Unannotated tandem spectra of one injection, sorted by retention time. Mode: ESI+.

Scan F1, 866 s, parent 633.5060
633.5067:100 337.2355:59 631.4917:51 335.2201:33 336.2187:13 349.2296:12 338.2384:12 344.2233:9 337.2905:7 254.8090:6 630.4754:6 217.0357:6 123.1028:6 240.1851:5 415.1939:5 278.2560:5 501.9969:5 249.1375:5 350.2247:5 608.3351:5 335.8225:5 494.2953:5 599.5180:5 163.9075:5 234.1547:5 183.0568:5 336.2628:5 629.8934:4

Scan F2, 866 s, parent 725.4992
725.4954:100 389.2541:23 467.8109:20 409.2633:18 447.3005:18 233.1738:17 563.3765:17 554.3718:17 380.2583:16 557.6929:14 215.1743:14 438.2851:14 438.7845:14 497.2385:14 723.5276:14 496.3362:13 331.2340:13 631.1410:13 467.3120:13 313.2062:12 380.7451:12 525.8875:12 683.5151:12 117.0932:12 409.7574:11 563.4203:11 291.2325:11 299.1726:11

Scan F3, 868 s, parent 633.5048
633.5057:100 337.2333:83 338.2409:37 335.2172:29 631.4974:18 631.5074:17 631.4778:16 630.4626:16 332.1065:15 349.2325:14 605.3727:9 361.1813:9 336.2183:8 259.0754:8 485.8117:8 165.1313:8 417.2134:8 121.0996:8 439.3219:7 452.6960:7 295.0885:7 342.2200:7 353.2731:7 401.1788:7 427.9969:7 324.2566:7 352.8100:7 443.1005:7

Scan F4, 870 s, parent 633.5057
633.5084:100 337.2332:96 631.4858:51 347.1169:17 512.0629:16 535.2965:15 631.4316:15 228.1169:15 267.1486:14 320.3027:14 630.4693:14 351.2473:14 371.7479:14 372.2452:14 232.1636:13 521.1802:13 323.2479:13 571.4934:13 631.3409:13 630.5670:13 332.0959:12 385.3061:12 111.0789:12 201.1242:12 201.1698:12 271.2088:12 323.2908:12 447.2860:12

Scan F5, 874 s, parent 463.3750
463.3761:100 158.9654:16 319.2613:13 319.2220:12 167.0973:11 162.0195:10 202.9521:10 124.0883:9 261.2168:9 407.8549:9 445.2199:9 154.9928:8 237.0898:8 302.0295:8 172.9928:8 176.9816:8 378.2065:8 262.2748:8 134.9858:8 249.1484:8 376.2916:8 199.0238:7 311.1270:7 149.0959:7 250.0591:7 373.2593:7 461.2349:7 187.0042:7

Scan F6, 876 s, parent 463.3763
463.3744:100 320.2612:17 461.3603:11 303.3056:9 319.2597:9 226.1038:9 167.1055:8 325.1340:8 417.3066:8 185.1145:8 221.0719:7 148.0880:7 306.3144:7 360.2902:7 357.1053:7 299.3445:7 461.2904:7 460.4172:7 357.1880:7 421.7893:7 177.0107:6 376.3341:6 331.9325:6 213.1932:6 271.1236:6 343.2024:6 407.2451:6 309.1458:6

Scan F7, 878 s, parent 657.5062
657.5057:100 655.4731:17 363.2489:10 163.8311:9 116.0351:9 203.1476:8 370.1859:8 577.9073:8 111.0453:8 531.4862:8 265.1403:8 572.8438:8 167.9918:8 212.0223:7 237.2184:7 137.0444:7 149.0936:7 175.1459:7 209.1091:7 591.9398:7 598.3991:7 394.2219:7 361.9712:7 363.2051:7 349.2422:7 462.3642:7 654.6772:7 260.0040:7

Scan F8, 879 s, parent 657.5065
657.5100:100 655.4933:29 209.0804:11 321.2317:9 367.1975:9 289.1095:9 117.0910:8 256.2166:8 382.2028:8 611.3148:8 650.2043:8 654.3315:8 384.9356:7 363.2620:7 489.3177:7 612.6818:7 633.1555:7 377.2757:7 204.0610:7 489.2426:7 125.1335:7 363.2014:7 366.2193:7 357.2708:7 177.1668:6 654.8554:6 349.2404:6 369.2343:6

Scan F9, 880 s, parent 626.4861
623.5488:100 261.1445:95 623.4669:83 626.4824:79 624.4639:66 332.2283:49 623.3778:32 331.1018:30 624.3729:29 624.0350:28 624.5577:23 109.0229:23 623.0400:20 236.1329:20 347.2652:18 177.0425:17 525.3837:17 331.2195:16 347.3059:16 563.5261:16 330.2039:16 166.0931:15 447.6730:15 336.2489:15 624.6563:15 123.1160:14 277.1714:14 322.8622:14

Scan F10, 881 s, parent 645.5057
645.5039:100 643.4924:81 347.2268:12 337.2275:11 577.6115:7 455.2755:7 642.4798:7 552.3828:6 231.9457:6 327.2236:6 575.4542:6 642.9658:6 512.4323:6 383.7356:6 462.4159:6 323.2478:5 504.1953:5 413.2886:5 500.9957:5 512.0903:5 643.4103:5 559.7418:5 576.4933:5 641.5259:5 164.9190:5 642.4575:5 267.9030:5 295.1330:5

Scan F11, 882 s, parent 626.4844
626.4868:100 332.2310:54 623.5546:49 623.4622:48 261.1472:22 623.3829:21 624.4620:20 331.0987:16 331.2191:15 343.1048:14 623.0258:12 333.1996:12 205.1159:12 563.5297:12 622.5529:11 333.2435:11 581.5259:11 287.1425:11 331.1883:10 259.2016:10 275.1635:9 624.5580:9 210.1223:9 205.1614:9 191.0958:9 248.1384:9 623.9414:9 317.2473:9

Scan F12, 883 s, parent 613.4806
613.4811:100 333.2418:51 319.2305:30 320.2376:19 321.2375:18 611.4694:18 334.2422:17 554.5204:16 611.3640:16 315.1912:16 552.5104:16 331.2251:14 553.5209:13 343.2168:12 219.0875:10 205.9678:10 314.1322:10 317.2472:10 209.1120:10 334.1527:10 178.9892:9 158.9796:9 178.9413:9 407.8913:9 471.1550:9 560.5178:9 377.0866:9 301.2150:8

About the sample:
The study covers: Homo sapiens, Rattus norvegicus
MS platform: maXis
Preparation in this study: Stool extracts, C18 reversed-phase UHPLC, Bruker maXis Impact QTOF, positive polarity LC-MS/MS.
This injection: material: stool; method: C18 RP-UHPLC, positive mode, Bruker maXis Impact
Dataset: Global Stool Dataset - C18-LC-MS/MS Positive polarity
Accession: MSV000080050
